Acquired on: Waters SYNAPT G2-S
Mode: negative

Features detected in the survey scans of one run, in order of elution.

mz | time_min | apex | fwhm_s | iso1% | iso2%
425.259 | 11.98 | 1.5e3 | 12 | - | -
340.204 | 12.05 | 1.1e3 | 32 | - | -
469.285 | 12.05 | 7.5e2 | 14 | - | -
269.045 | 12.05 | 4.3e2 | 24 | - | -
339.200 | 12.13 | 5.3e3 | 28 | - | -
367.160 | 12.14 | 4.2e2 | 19 | - | -
440.954 | 12.16 | 4.5e2 | 11 | - | -
335.226 | 12.16 | 3.3e2 | 27 | - | -
218.997 | 12.19 | 4.5e2 | 5 | - | -
395.247 | 12.21 | 4.4e2 | 12 | - | -
341.143 | 12.23 | 8.0e2 | 22 | - | -
333.008 | 12.25 | 6.0e2 | 46 | - | -
407.189 | 12.25 | 4.5e2 | 17 | - | -
299.094 | 12.25 | 3.8e2 | 9 | - | -
379.158 | 12.25 | 3.3e2 | 10 | - | -
165.999 | 12.26 | 3.7e2 | 9 | - | -
294.182 | 12.29 | 3.6e2 | 54 | - | -
470.948 | 12.31 | 3.1e2 | 25 | - | -
193.087 | 12.33 | 4.6e2 | 21 | - | -
423.990 | 12.33 | 3.4e2 | 12 | - | -
357.158 | 12.38 | 4.0e2 | 7 | - | -
365.238 | 12.43 | 7.2e2 | 15 | - | -
178.051 | 12.43 | 4.5e2 | 8 | - | -
640.628 | 12.47 | 3.5e2 | 10 | 59 | -
279.162 | 12.53 | 3.4e2 | 18 | - | -
187.097 | 12.54 | 4.4e2 | 10 | - | -
353.032 | 12.54 | 4.1e2 | 5 | - | -
118.924 | 12.58 | 4.2e2 | 16 | - | -
213.015 | 12.63 | 3.2e2 | 17 | - | -
507.275 | 12.67 | 4.3e2 | 29 | - | -
233.975 | 12.69 | 4.0e2 | 8 | - | -
425.365 | 12.71 | 1.2e3 | 5 | 20 | -
525.290 | 12.71 | 7.5e2 | 5 | - | -
160.018 | 12.71 | 5.6e2 | 10 | - | -
379.158 | 12.73 | 3.9e2 | 50 | - | -
264.937 | 12.74 | 3.7e2 | 13 | - | -
157.011 | 12.74 | 3.4e2 | 22 | - | -
369.175 | 12.78 | 4.7e2 | 20 | - | -
409.263 | 12.84 | 3.8e2 | 7 | - | -
382.176 | 12.89 | 3.4e2 | 16 | - | -
